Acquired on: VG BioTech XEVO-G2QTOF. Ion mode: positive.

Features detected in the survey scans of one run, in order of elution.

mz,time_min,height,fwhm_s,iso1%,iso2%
495.165,4.93,1.9e2,7,-,-
581.217,4.93,1.3e2,5,-,-
171.990,4.93,1.2e2,4,-,-
133.102,4.93,1.2e2,2,-,-
130.049,4.93,1.0e2,10,-,-
163.039,4.94,4.1e2,16,-,-
618.237,4.94,3.7e2,3,-,-
421.180,4.94,1.8e2,2,-,-
130.968,4.95,2.1e2,4,-,-
779.249,4.95,1.6e2,6,-,-
449.104,4.96,3.7e2,3,-,-
678.254,4.96,3.4e2,4,-,-
531.222,4.96,3.1e2,1,-,-
186.956,4.96,2.6e2,7,-,-
141.957,4.96,1.4e2,6,-,-
197.122,4.96,1.1e2,3,-,-
128.951,4.97,1.4e2,6,-,-
630.272,4.98,1.4e2,5,-,-
188.956,4.98,1.4e2,7,-,-
606.275,4.98,1.3e2,8,-,-
149.931,4.99,1.1e2,3,-,-
199.987,4.99,1.1e2,6,-,-
211.135,4.99,1.9e2,5,-,-
629.204,4.99,1.5e2,4,-,-
588.254,4.99,1.3e2,5,-,-
565.175,5.00,2.5e2,4,-,-
763.143,5.01,3.0e2,7,-,-
761.131,5.01,2.1e2,7,-,-
765.124,5.01,1.8e2,4,-,-
366.148,5.01,1.4e2,4,-,-
155.108,5.01,1.3e2,10,-,-
661.247,5.01,1.3e2,4,-,-
581.215,5.05,2.8e2,25,-,-
586.231,5.05,2.3e2,6,-,-
171.150,5.05,2.1e2,11,-,-
530.205,5.07,2.8e2,5,-,-
439.172,5.07,1.8e2,11,-,-
1053.390,5.07,1.6e2,6,-,-
765.147,5.07,1.4e2,7,-,-
195.144,5.07,1.1e2,11,-,-
597.187,5.09,3.3e2,5,-,-
542.275,5.09,2.8e2,4,-,-
666.204,5.09,1.6e2,12,-,-
225.153,5.09,1.3e2,14,-,-
209.157,5.09,1.2e2,8,-,-
749.300,5.11,2.5e2,4,-,-
634.228,5.11,1.8e2,9,-,-
1117.350,5.13,3.9e2,9,-,-
591.134,5.13,2.9e2,11,-,-
1035.355,5.13,1.5e2,11,-,-
311.234,5.13,1.0e2,7,-,-
591.149,5.17,2.5e2,14,-,-
465.221,5.17,1.9e2,8,-,-
646.243,5.20,4.0e2,4,-,-
670.222,5.20,3.2e2,9,-,-
705.356,5.20,1.6e2,6,-,-
1119.323,5.20,1.3e2,8,-,-
528.182,5.20,1.1e2,10,-,-
725.367,5.22,3.4e2,15,-,-
1020.362,5.22,1.8e2,10,-,-
671.216,5.22,1.7e2,9,-,-
1213.285,5.22,1.5e2,9,-,-
598.218,5.23,2.5e2,13,-,-
643.173,5.23,2.2e2,9,63,-
457.294,5.23,1.6e2,4,-,-
765.151,5.26,1.5e2,8,-,-
147.931,5.26,1.1e2,24,-,-
1117.329,5.28,3.0e2,8,85,-
762.253,5.28,2.6e2,8,-,-
749.127,5.28,1.8e2,8,-,-
495.199,5.32,2.6e2,17,-,-
431.095,5.32,1.5e2,6,-,-
656.200,5.32,1.4e2,10,-,-
644.197,5.34,3.7e2,8,-,-
453.263,5.34,3.5e2,7,33,-
576.306,5.34,2.7e2,7,-,-
665.127,5.34,2.4e2,8,-,-
355.096,5.34,1.7e2,7,-,-
171.149,5.34,1.4e2,22,-,-
188.957,5.34,1.3e2,20,-,-
276.623,5.36,3.8e2,4,-,-
125.058,5.36,2.5e2,7,-,-
557.219,5.36,1.5e2,9,-,-
646.276,5.38,2.2e2,9,-,-
111.020,5.39,3.5e2,13,-,-
580.197,5.39,3.0e2,7,-,-
595.176,5.39,2.8e2,9,-,-
497.219,5.39,2.5e2,6,-,-
610.273,5.39,1.8e2,5,-,-
465.228,5.39,1.2e2,9,-,-
155.110,5.39,1.2e2,10,-,-
597.183,5.40,2.1e2,13,-,-
169.086,5.40,2.0e2,11,-,-
167.143,5.40,1.7e2,8,-,-
623.148,5.40,1.7e2,9,-,-
491.172,5.43,3.6e2,8,-,-
211.167,5.43,2.0e2,7,-,-
569.204,5.43,1.9e2,15,-,-
183.135,5.43,1.2e2,14,-,-
1133.331,5.46,3.9e2,9,68,-
466.263,5.46,2.8e2,6,-,-
481.180,5.46,2.2e2,12,-,-
225.147,5.46,1.5e2,8,-,-
449.111,5.46,1.4e2,11,-,-
125.097,5.46,1.3e2,16,-,-
548.215,5.46,1.2e2,12,-,-
503.218,5.49,2.5e2,13,-,-
737.117,5.52,1.5e2,8,-,-
482.225,5.56,2.3e2,12,32,-
763.127,5.58,2.8e2,11,45,74
481.230,5.58,2.3e2,10,-,-
763.141,5.59,2.6e2,10,-,-
153.127,5.60,1.5e2,3,-,-
133.099,5.60,1.5e2,5,-,-
622.205,5.60,1.3e2,7,-,-
465.189,5.61,2.5e2,3,-,-
169.083,5.61,2.4e2,5,-,-
583.227,5.61,2.1e2,4,-,-
765.142,5.62,2.1e2,4,-,-
154.991,5.62,1.7e2,2,-,-
130.966,5.63,2.4e2,3,-,-
661.394,5.63,1.4e2,3,-,-
163.040,5.64,2.1e2,7,-,-
705.124,5.64,1.2e2,2,-,-
674.234,5.64,3.1e2,4,67,-
186.956,5.64,2.1e2,6,-,-
169.977,5.64,1.7e2,9,-,-
674.223,5.65,4.0e2,3,-,-
646.267,5.65,2.7e2,4,-,-
271.634,5.65,2.3e2,4,-,-
543.185,5.65,1.8e2,3,-,-
169.086,5.65,1.4e2,8,-,-
171.991,5.65,1.1e2,2,-,-
223.991,5.65,1.0e2,6,-,-
1289.486,5.66,1.6e2,4,152,-
211.131,5.66,1.3e2,6,-,-
90.504,5.66,1.1e2,10,-,-
139.111,5.66,3.1e2,6,-,-
153.124,5.66,1.5e2,4,-,-
481.192,5.69,3.1e2,5,-,-
566.150,5.69,2.6e2,5,-,-
188.960,5.69,1.4e2,5,-,-
609.168,5.69,1.2e2,8,-,-
333.084,5.71,4.1e2,4,-,-
303.585,5.71,2.6e2,5,-,-
567.161,5.71,2.6e2,3,-,-
324.101,5.71,2.2e2,4,-,-
184.985,5.71,1.0e2,8,-,-
567.223,5.72,2.4e2,7,-,-
334.082,5.72,2.2e2,5,-,-
492.189,5.72,1.3e2,6,-,-
494.189,5.72,1.3e2,6,-,-
312.069,5.72,1.2e2,6,-,-
574.266,5.73,1.7e2,5,-,-
128.950,5.73,1.6e2,10,-,-
657.181,5.73,1.2e2,7,-,-
112.018,5.76,2.9e2,13,-,-
718.320,5.76,2.6e2,3,-,-
483.241,5.76,1.7e2,5,-,-
621.176,5.76,1.7e2,8,-,-
433.163,5.76,1.3e2,4,-,-
449.214,5.76,1.2e2,6,-,-
111.519,5.76,1.1e2,10,-,-
395.330,5.77,2.5e2,3,-,-
542.211,5.77,2.3e2,4,-,-
431.228,5.77,1.1e2,6,-,-
110.019,5.78,2.7e2,13,-,-
541.197,5.78,2.4e2,7,-,-
541.218,5.78,2.2e2,5,-,-
579.194,5.78,2.0e2,5,-,-
607.227,5.78,1.4e2,3,-,-
169.977,5.79,1.9e2,10,-,-
157.124,5.79,1.3e2,9,-,-
481.219,5.79,1.3e2,6,-,-
499.237,5.79,1.2e2,8,-,-
841.471,5.79,1.1e2,2,-,-
525.176,5.80,2.2e2,5,-,-
600.198,5.80,1.4e2,5,-,-
195.135,5.80,1.2e2,12,-,-
632.280,5.80,1.1e2,4,-,-
639.183,5.83,3.5e2,6,-,-
581.200,5.83,2.4e2,5,-,-
153.127,5.83,2.1e2,12,-,-
633.287,5.83,1.0e2,7,-,-
747.128,5.84,3.3e2,9,-,-
355.103,5.84,2.2e2,3,-,-
479.206,5.85,3.8e2,4,-,-
1218.323,5.85,3.6e2,8,-,-
493.192,5.85,3.0e2,7,-,-
651.174,5.85,1.7e2,8,-,-
591.159,5.85,1.4e2,10,-,-
183.138,5.85,1.2e2,15,-,-
1022.391,5.87,4.0e2,6,-,-
493.175,5.87,2.1e2,8,-,-
570.231,5.87,1.8e2,8,-,-
583.211,5.87,1.2e2,6,-,-
596.271,5.87,1.1e2,7,-,-
459.165,5.89,3.9e2,9,-,-
528.213,5.89,2.6e2,10,-,-
501.200,5.89,2.3e2,8,-,-
